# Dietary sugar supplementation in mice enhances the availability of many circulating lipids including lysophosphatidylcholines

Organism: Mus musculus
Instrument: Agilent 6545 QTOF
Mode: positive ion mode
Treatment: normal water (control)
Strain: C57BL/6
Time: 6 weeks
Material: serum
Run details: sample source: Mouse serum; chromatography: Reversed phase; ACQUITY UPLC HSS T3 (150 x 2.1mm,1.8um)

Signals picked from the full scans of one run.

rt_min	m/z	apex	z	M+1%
20.14	741.5	9.5e2	1	55
20.14	719.6	3.7e2	-	-
20.15	687.5	7.9e2	-	-
20.15	806.7	6.9e2	1	52
20.17	748.5	3.3e2	-	-
20.18	601.5	4.7e2	-	-
20.19	688.5	3.4e2	-	-
20.22	936.6	3.1e2	-	-
20.24	798.7	1.4e3	1	56
20.25	836.6	2.7e2	-	-
20.28	760.5	5.2e2	-	-
20.28	703.6	3.0e2	-	-
20.29	725.5	6.1e2	1	64
20.31	716.4	3.8e2	-	-
20.31	748.5	3.1e2	-	-
20.32	790.7	3.8e2	-	-
20.32	685.4	2.8e2	-	-
20.32	159.0	2.7e2	-	-
20.34	625.5	6.0e2	-	-
20.34	806.7	5.2e2	1	66
20.34	736.6	3.7e2	-	-
20.36	283.3	8.6e2	-	-
20.37	284.3	3.6e2	-	-
20.39	1079.9	7.6e2	1	72
20.39	769.6	6.2e2	-	-
20.39	688.6	4.8e2	-	-
20.39	662.6	3.2e2	-	-
20.39	716.4	2.9e2	-	-
20.40	484.4	3.9e2	-	-
20.43	815.7	5.4e2	-	-
20.43	760.6	5.0e2	-	-
20.43	850.7	3.6e2	-	-
20.45	615.6	9.0e2	1	43
20.45	694.7	8.4e2	1	49
20.45	242.9	3.5e2	-	-
20.46	593.6	1.1e3	1	38
20.47	680.7	1.3e3	1	54
20.47	694.7	7.1e2	1	58
20.49	678.6	8.1e2	-	-
20.49	216.9	3.4e2	-	-
20.53	719.6	5.0e2	-	-
20.53	810.6	3.1e2	-	-
20.56	716.4	3.9e2	-	-
20.56	892.5	3.8e2	-	-
20.56	688.5	2.9e2	-	-
20.57	788.5	2.8e2	-	-
20.58	672.5	7.7e2	1	62
20.58	693.5	6.8e2	-	-
20.58	687.5	5.9e2	-	-
20.58	473.4	4.7e2	-	-
20.59	671.5	1.6e3	1	65
20.59	666.6	5.7e2	-	-
20.63	227.0	6.4e2	-	-
20.65	614.6	5.4e2	-	-
20.65	579.5	3.5e2	-	-
20.67	850.7	3.0e2	-	-
20.68	824.6	6.2e2	-	-
20.68	794.7	3.3e2	-	-
20.68	802.6	8.5e2	1	63
20.69	752.6	6.7e2	-	-
20.71	284.3	3.2e2	-	-
20.73	645.5	4.4e2	-	-
20.73	217.0	3.8e2	-	-
20.75	220.9	3.2e2	-	-
20.75	242.9	3.1e2	-	-
20.77	760.2	1.6e3	1	52
20.78	725.5	4.6e2	-	-
20.78	722.6	4.3e2	-	-
20.79	749.7	6.2e2	-	-
20.80	672.5	3.8e2	-	-
20.80	807.6	3.4e2	-	-
20.82	723.6	3.4e2	-	-
20.83	735.7	1.4e3	1	54
20.83	630.6	9.8e2	1	51
20.83	793.7	8.2e2	-	-
20.83	750.8	5.3e2	-	-
20.83	743.5	4.6e2	-	-
20.83	806.7	4.0e2	-	-
20.83	686.6	3.8e2	-	-
20.83	749.8	6.0e2	-	-
20.83	284.3	3.0e2	-	-
20.85	663.5	3.7e2	-	-
20.86	722.6	8.2e2	1	45
20.86	709.7	5.9e2	1	61
20.86	687.6	4.9e2	-	-
20.87	792.7	1.1e3	-	-
20.87	622.6	9.5e2	1	42
20.87	604.6	4.4e2	-	-
20.88	370.4	6.0e2	-	-
20.88	716.4	3.2e2	-	-
20.90	653.5	3.9e2	-	-
20.91	369.4	1.8e3	-	-
20.91	484.4	4.2e2	-	-
20.91	700.6	3.3e2	-	-
20.92	216.9	4.0e2	-	-
20.92	663.6	7.4e2	1	45
20.92	719.5	6.5e2	1	53
20.93	782.7	1.0e3	1	62
20.94	607.6	5.0e2	-	-
20.94	624.6	3.4e2	-	-
20.97	295.2	5.3e2	-	-
20.98	597.5	3.2e2	-	-
20.99	577.5	4.2e2	-	-
20.99	748.5	3.6e2	-	-
21.00	576.5	6.9e2	-	-
21.01	512.5	3.5e2	-	-
21.03	220.9	3.1e2	-	-
21.04	723.5	3.9e2	-	-
21.04	848.7	2.8e2	-	-
21.05	288.9	4.4e2	-	-
21.06	794.6	1.1e3	-	-
21.06	936.6	2.7e2	-	-
21.07	645.5	5.4e2	-	-
21.07	816.7	3.8e2	-	-
21.08	624.6	9.0e2	1	49
21.08	744.5	3.5e2	-	-
21.09	752.6	8.2e2	1	35
21.09	722.5	5.8e2	-	-
21.09	820.6	2.8e2	-	-
21.10	705.5	1.1e3	-	-
21.10	672.5	4.0e2	-	-
21.11	808.6	6.3e2	-	-
21.12	624.6	3.5e2	-	-
21.13	220.9	3.6e2	-	-
21.14	650.6	3.3e2	-	-
21.15	242.9	3.3e2	-	-
21.15	908.6	3.0e2	-	-
21.16	748.5	4.0e2	-	-
21.16	892.5	3.7e2	-	-
21.17	766.7	1.7e3	-	-
21.17	679.6	3.3e2	-	-
21.17	729.6	6.5e2	-	-
21.18	722.6	7.4e2	-	-
21.18	796.7	4.1e2	-	-
21.19	717.5	3.2e2	-	-
21.20	792.7	1.5e3	-	-
21.20	743.5	6.1e2	1	51
21.20	783.7	4.3e2	-	-
21.20	820.6	3.7e2	-	-
21.21	806.7	6.0e2	-	-
21.21	790.7	4.7e2	-	-
21.21	745.6	4.0e2	-	-
21.22	793.7	8.9e2	1	45
21.22	690.6	3.6e2	-	-
21.23	668.7	3.1e2	-	-
21.24	749.5	8.8e2	-	-
21.24	744.5	6.2e2	-	-
21.26	807.7	4.0e2	-	-
21.26	769.7	1.1e3	-	-
21.26	722.6	6.6e2	-	-
21.26	618.6	4.9e2	-	-
21.27	658.6	1.7e3	1	57
21.27	636.6	1.3e3	1	39
21.27	744.6	6.5e2	-	-
21.28	723.7	7.6e2	1	44
21.28	752.6	2.8e2	-	-
21.29	663.5	3.6e2	-	-
21.30	821.6	4.1e2	-	-
21.30	936.6	3.3e2	-	-
21.31	719.5	9.1e2	-	-
21.31	723.6	8.6e2	1	57
21.31	718.5	3.0e2	-	-
21.31	679.6	7.4e2	1	62
21.31	697.6	5.3e2	-	-
21.31	739.6	3.9e2	-	-
21.32	311.2	1.2e3	-	-
21.32	725.6	7.5e2	1	48
21.32	820.6	6.4e2	-	-
21.33	737.6	4.8e2	-	-
21.33	1382.1	4.0e2	1	76
21.34	283.3	8.3e2	-	-
21.34	717.5	5.2e2	-	-
21.34	663.5	4.8e2	-	-
21.35	696.6	9.5e2	-	-
21.36	752.6	2.8e2	-	-
21.36	725.5	5.4e2	-	-
21.36	748.5	3.2e2	-	-
21.38	663.6	3.1e2	-	-
21.39	220.9	3.9e2	-	-
21.39	726.6	3.6e2	-	-
21.40	731.6	6.7e2	1	61
21.41	484.4	4.5e2	-	-
21.41	700.6	8.1e2	1	53
21.41	440.4	3.1e2	-	-
21.42	647.6	9.9e2	1	42
21.42	721.6	4.9e2	-	-
21.43	338.3	5.7e2	-	-
21.43	383.3	3.0e2	-	-
21.44	657.5	5.9e2	-	-
21.44	288.9	3.6e2	-	-
21.44	672.5	3.4e2	-	-
21.45	641.5	1.6e3	1	21
21.45	642.5	8.6e2	-	-
21.45	545.5	4.8e2	-	-
21.46	529.5	1.8e3	1	41
21.46	820.6	4.1e2	-	-
21.47	864.5	3.2e2	-	-
21.49	672.5	5.1e2	-	-
21.49	820.6	3.8e2	-	-
21.50	283.3	7.8e2	-	-
